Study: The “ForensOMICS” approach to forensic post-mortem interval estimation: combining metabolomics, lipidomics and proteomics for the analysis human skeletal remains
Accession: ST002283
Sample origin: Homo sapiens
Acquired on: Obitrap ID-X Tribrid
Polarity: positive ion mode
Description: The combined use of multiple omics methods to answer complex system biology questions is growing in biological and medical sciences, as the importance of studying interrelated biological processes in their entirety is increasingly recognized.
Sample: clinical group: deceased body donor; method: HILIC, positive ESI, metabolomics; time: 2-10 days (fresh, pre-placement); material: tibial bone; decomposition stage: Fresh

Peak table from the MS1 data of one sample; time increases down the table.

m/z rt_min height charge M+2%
187.1070 4.96 7.3e4 - -
131.0809 4.96 6.4e4 - -
423.7760 4.96 4.1e4 - -
269.2101 4.96 4.0e4 - -
668.9813 4.98 4.3e4 - -
538.3443 4.99 7.3e4 - -
814.0718 5.02 2.9e5 - -
748.5343 5.02 2.9e5 - -
564.3569 5.02 2.8e5 - -
326.3770 5.02 2.6e5 - -
778.0432 5.02 2.4e5 1 -
835.5832 5.02 2.4e5 2 -
948.7158 5.02 2.3e5 - -
572.4301 5.02 2.3e5 - -
709.4430 5.02 2.3e5 - -
904.6896 5.02 2.2e5 1 16
860.6636 5.02 2.1e5 - -
621.3908 5.02 2.0e5 - -
992.7420 5.02 1.9e5 - -
304.2987 5.02 1.8e5 - -
513.8870 5.02 1.8e5 - -
799.5546 5.02 1.8e5 2 -
731.4560 5.02 1.7e5 1 -
858.0974 5.02 1.7e5 1 -
753.4688 5.02 1.6e5 1 -
721.5045 5.02 1.6e5 1 -
550.4172 5.02 1.6e5 - -
775.4821 5.02 1.6e5 1 -
602.4405 5.02 1.5e5 - -
538.0090 5.02 1.5e5 - -
728.5860 5.02 1.4e5 - -
876.6582 5.02 1.4e5 - -
819.5081 5.02 1.3e5 2 -
832.6324 5.02 1.3e5 - -
438.3777 5.02 1.2e5 - -
270.1438 5.02 1.2e5 - -
788.6065 5.02 1.2e5 - -
578.4121 5.02 1.2e5 - -
920.6845 5.02 1.2e5 - -
596.5076 5.02 1.1e5 1 -
